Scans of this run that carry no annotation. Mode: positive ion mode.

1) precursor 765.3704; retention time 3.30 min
261.1520 22
302.1682 22
315.1416 25
345.1376 24
365.1931 35
373.1756 21
375.2714 26
376.1229 23
430.2448 21
487.7312 22
488.1846 25
489.2014 23
499.7365 26
505.1666 22
514.2606 21
536.1952 22
566.2611 21
573.2375 24
588.9595 22
605.9359 23
610.2348 21
632.3024 24
697.9919 23
716.5156 24
746.3063 22
763.3436 53
763.4174 24
765.3707 100

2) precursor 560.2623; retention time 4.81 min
86.0978 13
120.0789 17
148.0029 13
169.1009 12
175.1564 12
184.0995 13
188.1429 13
193.0972 13
201.1227 13
202.1275 12
219.1398 12
225.1452 13
244.1793 12
252.0635 11
259.2145 11
345.1896 11
352.1657 11
358.1618 11
410.2986 12
433.1984 15
462.2641 21
464.2704 12
467.2477 12
506.2306 14
510.2793 11
557.2485 12
558.2971 11
560.2593 100

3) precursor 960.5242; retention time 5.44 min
107.0922 8
136.0786 9
139.1122 8
159.0287 15
163.0621 42
164.0655 7
193.1601 11
203.1765 7
205.1914 8
217.2227 7
247.2025 10
309.1331 7
321.0818 10
322.2535 7
339.0927 9
405.3506 13
423.3608 52
424.3665 28
439.3518 7
441.3716 100
442.3770 22
443.3792 9
455.3492 16
456.3492 12
457.3649 8
581.3795 10
599.3931 20
600.4026 22

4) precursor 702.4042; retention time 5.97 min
118.0972 11
125.8660 10
173.1234 10
175.1379 14
184.0724 12
189.1011 13
198.1174 10
220.0941 10
234.1639 12
281.1375 14
287.1772 19
303.1124 10
315.1775 9
331.0371 10
333.1809 100
334.1820 37
344.7906 10
371.1786 12
372.1934 11
376.1616 10
434.1917 9
448.2881 11
457.2850 10
474.2624 33
476.2625 12
509.2332 12
587.3401 17
667.0218 11

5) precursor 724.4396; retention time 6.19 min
55.0518 6
87.0466 6
136.0763 7
145.0641 6
169.0932 6
255.9318 6
259.1730 6
261.1609 8
285.2792 6
293.2069 6
299.1320 10
309.1715 5
316.0779 7
363.1526 7
363.3118 5
378.2043 6
435.0956 7
437.0798 7
437.1942 100
437.2530 9
438.1967 24
438.2776 5
439.1990 10
440.4985 6
440.9909 7
453.1968 7
513.3015 7
549.1898 6

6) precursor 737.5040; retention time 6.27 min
113.0605 9
131.0840 8
141.9232 8
147.0700 9
163.1163 7
174.1319 8
184.0764 9
191.1788 7
195.0906 8
195.8771 7
199.1317 8
204.1419 7
207.1121 7
217.1989 9
226.1185 7
234.1731 8
246.1214 7
342.1199 8
354.0317 8
437.1935 15
438.2009 7
454.1746 8
553.9467 7
591.6645 8
600.3903 7
678.1316 7
702.4109 7
737.5013 100

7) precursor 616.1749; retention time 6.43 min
132.0873 6
151.0697 7
151.0917 8
189.1202 7
232.0667 8
261.0354 7
261.1479 6
305.1335 7
309.1363 7
311.2579 9
337.2785 8
338.1202 7
339.1957 7
354.2898 7
365.0261 7
373.2066 8
374.3057 9
512.2388 7
516.3276 7
527.2006 7
543.1500 7
557.1616 38
558.1606 10
559.1684 10
571.1172 7
614.1757 20
614.3867 9
616.1740 100

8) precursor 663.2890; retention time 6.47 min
121.1038 14
146.9760 13
147.0459 13
155.0144 16
207.1006 12
211.0365 21
212.8963 13
213.1633 14
234.9793 15
263.2357 13
281.2742 14
290.7068 12
301.7780 14
307.1613 13
322.8959 12
323.0103 13
325.1877 14
337.1059 12
337.2715 100
338.2754 23
340.1592 14
345.2079 12
372.1858 12
383.0404 12
386.0728 13
431.3302 13
542.1129 16
557.0905 13

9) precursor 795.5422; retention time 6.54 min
127.1112 9
147.0459 9
166.9210 11
184.0719 9
237.1329 8
245.0030 11
259.9990 8
310.2136 9
323.2639 9
331.2361 10
333.1599 10
387.2297 9
388.1965 7
411.1765 7
464.3257 10
467.3032 8
471.1960 8
493.2167 8
504.2835 8
537.3697 8
541.0347 11
565.6622 10
612.7025 9
619.2593 9
672.5934 9
785.9315 8
791.5029 9
795.5401 100

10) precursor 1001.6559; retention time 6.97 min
104.1048 4
114.0606 4
155.0069 4
184.0717 7
265.2116 4
338.3182 4
340.2999 4
343.8397 4
353.1913 5
403.2431 5
482.3606 4
486.2628 3
500.2800 4
500.9872 4
505.3509 5
518.3204 5
519.3185 4
521.5361 4
522.3549 100
523.3571 31
523.4229 6
524.3607 5
526.3445 4
544.3403 10
544.4073 7
545.3378 10
609.8386 4
997.0788 4

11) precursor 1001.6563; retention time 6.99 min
104.1065 7
200.1093 6
261.2156 5
287.8267 4
326.1658 4
406.2141 4
406.7352 4
480.3457 14
481.3442 7
482.3408 8
489.2259 4
502.3938 6
504.3412 7
516.2966 5
516.8433 4
518.3224 5
519.2503 5
520.3289 4
522.3555 100
523.3605 10
524.3223 4
524.3631 4
544.3392 14
561.2965 5
625.4592 4
634.2345 5
664.7350 5
683.2928 5

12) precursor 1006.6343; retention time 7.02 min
104.1077 7
169.0259 7
184.0718 7
198.9690 5
226.1125 5
313.2918 6
314.2672 6
443.8338 6
450.8044 7
454.2550 6
475.2133 5
481.8141 6
502.3253 7
507.2884 10
512.2973 6
518.3203 5
519.3148 10
521.6713 7
522.3541 100
523.1707 6
523.3600 38
523.9393 6
524.3650 14
529.2690 5
537.4205 6
544.3411 5
659.2309 8
717.4847 6

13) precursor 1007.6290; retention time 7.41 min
179.0082 4
216.0618 4
224.9726 4
339.1891 4
341.3042 28
341.3514 5
342.3047 8
385.2656 4
408.9797 4
421.2760 7
464.3140 20
464.3846 4
465.3129 11
482.3243 100
482.6970 5
483.3292 33
484.3312 6
499.2447 4
504.3036 8
505.3052 4
508.2971 7
524.3661 12
525.3727 5
526.2985 15
527.2852 6
549.3185 4
551.3123 5
947.5018 4

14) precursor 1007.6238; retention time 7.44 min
341.3020 31
342.3056 10
343.3088 10
408.1675 10
421.2670 17
422.2754 12
432.1484 11
462.3153 10
464.3102 21
479.2785 11
482.3197 100
483.3233 21
483.3681 11
504.3138 16
505.3208 10
521.2902 10
524.3691 52
524.4198 18
525.3748 26
526.2877 54
526.3730 16
527.2874 11
528.3628 10
546.3528 11
560.3002 10
604.2009 11
721.2229 11
754.5320 13

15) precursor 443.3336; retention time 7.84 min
89.9356 10
91.0567 18
109.0991 6
139.0771 5
147.0509 6
149.1022 5
149.1313 8
151.1163 7
162.1304 6
165.0875 6
169.0830 6
182.0824 5
184.0808 7
194.1175 14
245.0905 8
247.2363 8
269.1659 5
272.2403 8
301.2400 6
314.2677 6
321.2175 7
325.2296 6
327.1755 6
339.3317 7
343.2169 7
353.2210 6
441.3294 5
443.3317 100

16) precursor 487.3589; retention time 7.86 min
97.0674 8
98.9863 8
109.1011 9
112.1115 10
131.0842 7
137.0986 9
162.0621 7
164.9266 8
177.0956 9
182.1226 8
185.1260 7
203.1379 9
210.8163 7
213.1026 8
221.1515 7
230.1390 7
243.1462 9
245.1185 6
312.1954 6
317.1922 8
351.2419 9
363.2948 7
371.2626 10
373.0650 7
380.3143 6
421.2386 7
453.2605 6
487.3622 100

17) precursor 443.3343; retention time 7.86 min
97.0635 10
118.0823 12
127.0397 12
144.0675 9
163.1470 10
165.0619 10
177.0903 12
179.1064 9
179.1304 9
181.0859 9
204.0853 10
215.7952 9
226.1397 10
237.1762 11
237.9728 10
267.1801 11
311.1847 11
315.1739 14
321.6580 9
327.0604 10
327.9201 10
338.3326 11
348.1805 10
395.2513 10
399.2294 9
428.3345 10
441.1999 10
443.3349 100

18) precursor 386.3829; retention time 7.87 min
84.0882 11
109.1049 13
130.1595 13
135.1158 10
136.1205 9
137.0590 9
137.1335 9
140.0752 12
161.0993 13
164.0776 10
174.0219 12
203.1039 12
219.2106 8
257.2119 11
260.0828 8
309.2380 10
311.2654 13
314.8352 9
320.2051 8
322.6713 9
324.1549 8
324.3276 100
325.3288 56
325.3643 7
329.2173 10
348.2865 11
349.2936 8
384.4151 7

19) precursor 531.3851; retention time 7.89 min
117.0887 15
123.1249 15
124.0841 9
133.0351 10
141.0912 11
150.1016 14
161.0256 14
164.9279 9
170.9805 10
175.1331 11
193.0997 12
195.0021 12
195.1770 9
220.1507 11
237.1121 16
239.0936 10
273.2220 9
278.1431 12
311.1884 11
329.2140 13
342.3155 11
343.1840 14
351.2506 12
362.1765 11
382.2826 9
413.2237 9
435.2413 14
531.3864 100

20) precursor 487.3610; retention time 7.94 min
107.0820 8
135.0858 13
136.1112 13
171.9800 10
184.1537 8
194.1286 13
196.8635 12
204.1393 11
205.0037 11
205.1289 12
213.1404 13
221.0747 11
230.0818 9
233.1494 10
260.2015 8
333.2114 10
357.1435 8
369.2889 12
385.2029 9
386.1516 11
395.3503 10
424.2755 9
427.3232 10
429.2155 12
437.2090 10
444.1821 11
457.3113 8
487.3614 100

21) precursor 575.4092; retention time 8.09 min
75.9798 10
137.1288 8
165.1333 8
171.1154 7
185.0231 8
207.1723 9
229.0395 11
245.2223 22
251.1082 9
255.1469 9
263.2435 16
277.2119 7
289.1568 9
305.2101 7
323.0820 8
325.1147 8
335.3336 7
337.1963 8
359.2425 10
377.2603 8
385.2144 8
386.2606 9
391.7181 9
407.2804 8
497.4069 7
503.2405 11
525.9940 12
575.4133 100

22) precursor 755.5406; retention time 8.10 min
105.1163 3
163.1469 4
176.0706 3
184.0737 15
222.1398 4
239.0349 3
248.2092 3
252.0793 4
279.2079 4
302.1133 3
376.2506 7
377.2681 35
378.2712 12
379.2603 4
383.3789 3
386.2567 3
387.2653 4
393.2500 3
397.2380 14
398.2371 10
399.2059 9
401.2664 100
401.3271 6
402.2703 33
403.2704 4
458.3743 3
460.2573 3
532.3775 4

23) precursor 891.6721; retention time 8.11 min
115.0747 3
159.9759 3
165.1333 3
178.8856 4
204.0870 4
263.2370 4
377.2628 11
378.2795 3
380.3102 3
385.2338 3
408.2518 3
456.2573 3
465.3248 4
487.2666 3
499.8393 3
509.2651 3
510.2570 3
516.0208 3
535.3124 3
537.1537 3
537.3948 100
537.5043 4
538.3983 37
539.3992 12
540.3997 4
725.6443 3
785.1299 4
824.4420 3

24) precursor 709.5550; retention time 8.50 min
184.0750 6
249.1181 3
300.7327 2
313.2779 2
319.9061 2
332.3008 2
345.7401 2
351.2806 3
353.1123 2
353.2654 100
354.2710 27
354.3177 2
355.2716 5
362.7662 3
363.2674 2
374.3251 2
377.2600 5
377.3003 4
378.3040 3
379.2810 81
379.3340 3
379.3704 3
379.9755 2
380.2826 23
384.1888 2
385.1869 3
413.1948 2
664.6371 2

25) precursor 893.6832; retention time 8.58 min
186.0751 4
227.2112 4
233.1766 4
238.2619 4
247.2331 3
265.2568 4
280.0723 4
313.8519 4
366.1525 4
379.2779 12
380.2805 6
382.9822 3
406.0499 3
457.2878 4
479.2699 4
483.3431 4
534.3433 4
535.8326 5
537.3928 100
537.4785 5
538.3956 37
539.1646 5
539.3986 10
539.6479 4
540.3916 4
549.3484 4
839.6741 4
891.5665 14

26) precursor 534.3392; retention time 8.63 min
89.0143 5
117.0219 6
157.1002 5
161.0262 6
172.0686 5
193.0803 5
194.0848 5
211.0559 7
225.0729 6
252.1016 6
261.1514 5
278.1886 5
284.1155 5
306.1244 6
308.1119 5
348.1398 6
350.1530 6
364.1795 6
396.3588 5
422.2135 25
423.2212 5
424.2275 7
474.2914 5
478.2756 11
493.3456 6
497.2875 5
531.3912 5
534.3394 100

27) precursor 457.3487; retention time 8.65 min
81.0752 7
96.0888 5
104.0715 6
113.0037 6
121.1003 9
157.1003 8
164.0802 7
165.0901 5
189.1069 7
191.1325 5
195.0826 5
197.0393 7
200.1994 6
243.0163 6
243.9903 5
259.0389 6
265.2550 7
267.1641 7
284.1827 5
330.2246 5
337.4158 7
338.2708 7
340.2993 6
343.1250 5
355.1946 5
400.1713 5
412.1859 6
457.3521 100

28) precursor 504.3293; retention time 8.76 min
107.0866 13
121.0470 11
133.0671 10
139.0771 10
151.0821 11
164.9368 14
184.0727 10
185.1022 12
194.0787 9
197.0785 11
211.0617 10
222.1281 11
236.1311 15
241.0554 11
251.1379 11
253.1404 11
277.1293 10
302.0617 10
332.2287 12
336.4048 9
391.2109 12
392.2010 43
393.2081 17
415.2747 10
444.3027 24
501.3873 17
502.3080 26
504.3245 100

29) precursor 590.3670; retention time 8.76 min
137.0660 14
154.0900 12
184.0727 18
188.1494 16
223.0949 20
234.1495 25
255.1248 13
262.1427 12
268.2567 12
279.1715 14
280.1532 18
281.1618 18
282.2823 16
311.2022 14
325.2663 13
329.1308 14
392.2772 12
418.2314 25
450.2607 12
452.3130 15
477.2485 15
519.7532 14
529.1721 13
530.3424 26
531.3481 24
574.8771 19
588.4315 18
590.3672 100

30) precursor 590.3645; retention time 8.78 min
86.0996 13
104.1099 10
111.0426 10
111.0824 11
135.1110 10
184.0738 14
184.9447 11
207.9197 11
211.2666 12
213.1314 13
223.0962 20
234.1499 27
249.1589 11
262.1415 13
263.2402 12
280.1596 18
303.2095 12
361.2836 11
362.1607 13
418.2181 19
446.2621 12
478.2396 12
479.2652 11
514.3197 11
530.3388 22
534.3302 16
577.1523 10
590.3633 100

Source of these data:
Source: Mus musculus
Instrument: maXis
Sample: health: healthy; genotype: germ free; method: extraction methanol-water (1:1); C18 positive ESI; extract: methanol-water (1:1); sex: female
Title: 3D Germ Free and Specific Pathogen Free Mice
